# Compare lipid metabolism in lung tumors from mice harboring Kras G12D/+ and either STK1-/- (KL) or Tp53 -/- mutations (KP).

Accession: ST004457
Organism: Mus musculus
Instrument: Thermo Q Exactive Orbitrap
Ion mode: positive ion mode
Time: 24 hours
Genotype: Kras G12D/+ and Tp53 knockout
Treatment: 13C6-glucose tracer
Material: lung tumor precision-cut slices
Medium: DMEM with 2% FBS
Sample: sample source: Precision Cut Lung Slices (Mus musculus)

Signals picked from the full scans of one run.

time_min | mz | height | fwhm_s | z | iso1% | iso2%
12.28 | 1510.120 | 5.2e6 | 7 | 1 | 97 | 64
12.28 | 1478.118 | 4.4e6 | 4 | 1 | 87 | 55
12.28 | 731.581 | 2.8e6 | 7 | - | - | -
12.28 | 788.678 | 2.0e6 | 3 | - | - | -
12.28 | 822.600 | 1.3e6 | 7 | 1 | 79 | -
12.28 | 1518.148 | 1.3e6 | 5 | - | - | -
12.28 | 1541.231 | 1.1e6 | 5 | - | - | -
12.28 | 578.522 | 1.1e6 | 6 | - | - | -
12.28 | 780.553 | 1.0e6 | 8 | - | - | -
12.29 | 1476.077 | 3.5e6 | 6 | 1 | 90 | -
12.29 | 1540.149 | 1.1e6 | 6 | - | - | -
12.29 | 1436.070 | 1.0e6 | 4 | 1 | 106 | -
12.29 | 580.529 | 8.6e5 | 6 | - | - | -
12.30 | 1468.075 | 2.0e6 | 5 | 1 | 96 | -
12.30 | 1511.173 | 1.2e6 | 5 | 1 | 110 | -
12.30 | 953.829 | 8.5e5 | 31 | - | - | -
12.30 | 565.538 | 6.4e5 | 5 | - | - | -
12.31 | 577.519 | 3.0e6 | 6 | - | - | -
12.31 | 729.575 | 9.3e5 | 9 | - | - | -
12.31 | 773.528 | 7.9e5 | 4 | - | - | -
12.31 | 1554.182 | 3.7e6 | 7 | 1 | 145 | 72
12.31 | 1508.159 | 1.7e6 | 5 | 1 | 101 | -
12.32 | 890.817 | 1.6e6 | 12 | 1 | 82 | -
12.32 | 1538.141 | 1.1e6 | 13 | - | - | -
12.32 | 1563.204 | 1.1e6 | 7 | - | - | -
12.32 | 840.575 | 1.0e6 | 9 | - | - | -
12.33 | 730.575 | 3.3e6 | 8 | - | - | -
12.33 | 900.801 | 1.7e6 | 14 | - | - | -
12.33 | 1516.147 | 1.1e6 | 6 | - | - | -
12.33 | 779.569 | 1.1e6 | 7 | - | - | -
12.33 | 864.682 | 1.1e6 | 8 | - | - | -
12.33 | 863.626 | 8.6e5 | 10 | - | - | -
12.33 | 524.466 | 8.4e5 | 4 | - | - | -
12.33 | 851.709 | 6.8e5 | 7 | - | - | -
12.34 | 1551.195 | 2.5e6 | 6 | 1 | 65 | -
12.34 | 1594.179 | 2.3e6 | 5 | 1 | 108 | -
12.34 | 688.527 | 2.3e6 | 6 | 1 | 33 | -
12.34 | 873.764 | 9.0e5 | 5 | - | - | -
12.34 | 1607.215 | 8.8e5 | 9 | - | - | -
12.34 | 828.784 | 8.7e5 | 14 | - | - | -
12.34 | 521.457 | 8.4e5 | 7 | - | - | -
12.34 | 1473.100 | 6.6e5 | 6 | - | - | -
12.34 | 896.807 | 6.4e5 | 5 | - | - | -
12.35 | 1546.178 | 4.7e6 | 6 | - | - | -
12.35 | 808.775 | 2.5e6 | 9 | 1 | 50 | -
12.35 | 798.601 | 2.4e6 | 8 | - | - | -
12.35 | 1564.211 | 1.2e6 | 7 | - | - | -
12.35 | 950.817 | 1.1e6 | 24 | - | - | -
12.35 | 1563.150 | 1.1e6 | 8 | - | - | -
12.35 | 717.526 | 9.8e5 | 3 | - | - | -
12.35 | 1541.162 | 9.5e5 | 4 | - | - | -
12.35 | 817.609 | 8.7e5 | 4 | - | - | -
12.35 | 1503.103 | 7.1e5 | 5 | - | - | -
12.35 | 1498.113 | 6.8e5 | 3 | - | - | -
12.36 | 732.590 | 5.0e6 | 7 | 1 | 50 | -
12.36 | 906.791 | 2.1e6 | 9 | - | - | -
12.36 | 903.811 | 1.8e6 | 8 | 1 | 57 | -
12.36 | 802.627 | 1.8e6 | 3 | - | - | -
12.36 | 1568.164 | 1.7e6 | 3 | 1 | 97 | -
12.36 | 801.610 | 1.5e6 | 10 | - | - | -
12.36 | 800.559 | 1.5e6 | 5 | 1 | 43 | -
12.36 | 856.582 | 1.4e6 | 5 | - | - | -
12.36 | 690.543 | 1.1e6 | 7 | - | - | -
12.36 | 901.805 | 1.0e6 | 25 | - | - | -
12.36 | 824.770 | 9.3e5 | 7 | - | - | -
12.36 | 611.540 | 9.1e5 | 6 | - | - | -
12.36 | 1542.090 | 8.8e5 | 4 | 1 | 96 | -
12.36 | 773.700 | 7.7e5 | 9 | - | - | -
12.37 | 745.621 | 5.7e6 | 5 | 1 | 41 | 13
12.37 | 840.622 | 2.4e6 | 3 | - | - | -
12.37 | 1552.129 | 1.8e6 | 3 | 1 | 77 | -
12.37 | 744.604 | 1.8e6 | 4 | - | - | -
12.37 | 630.509 | 1.3e6 | 5 | - | - | -
12.37 | 1507.140 | 1.1e6 | 5 | - | - | -
12.37 | 645.488 | 9.4e5 | 6 | - | - | -
12.37 | 1606.215 | 9.3e5 | 10 | - | - | -
12.37 | 846.642 | 6.5e5 | 3 | - | - | -
12.38 | 1547.179 | 5.1e6 | 9 | 1 | 63 | 94
12.38 | 813.770 | 1.8e6 | 19 | 1 | 68 | -
12.38 | 1539.148 | 1.6e6 | 11 | - | - | -
12.38 | 1580.204 | 1.5e6 | 8 | 1 | 84 | 94
12.38 | 1647.207 | 1.3e6 | 5 | - | - | -
12.38 | 799.604 | 1.2e6 | 6 | - | - | -
12.38 | 1544.104 | 1.1e6 | 5 | 1 | 100 | 64
12.38 | 1504.127 | 1.1e6 | 6 | - | - | -
12.38 | 836.543 | 9.4e5 | 9 | - | - | -
12.38 | 1516.075 | 9.3e5 | 5 | 1 | 80 | -
12.38 | 1526.114 | 8.3e5 | 6 | 1 | 101 | -
12.38 | 1584.103 | 7.8e5 | 3 | 1 | 110 | -
12.38 | 1564.155 | 7.5e5 | 5 | 1 | 130 | -
12.38 | 713.551 | 7.3e5 | 5 | - | - | -
12.38 | 762.544 | 6.4e6 | 6 | 1 | 54 | -
12.38 | 1518.089 | 1.8e6 | 7 | 1 | 105 | -
12.38 | 804.592 | 1.8e6 | 6 | 1 | 81 | -
12.38 | 814.535 | 1.8e6 | 5 | 1 | 41 | -
12.38 | 907.794 | 1.6e6 | 7 | - | - | -
12.38 | 651.535 | 1.5e6 | 5 | - | - | -
12.38 | 633.519 | 1.2e6 | 6 | - | - | -
12.38 | 731.692 | 9.4e5 | 10 | - | - | -
12.38 | 704.560 | 9.1e5 | 5 | - | - | -
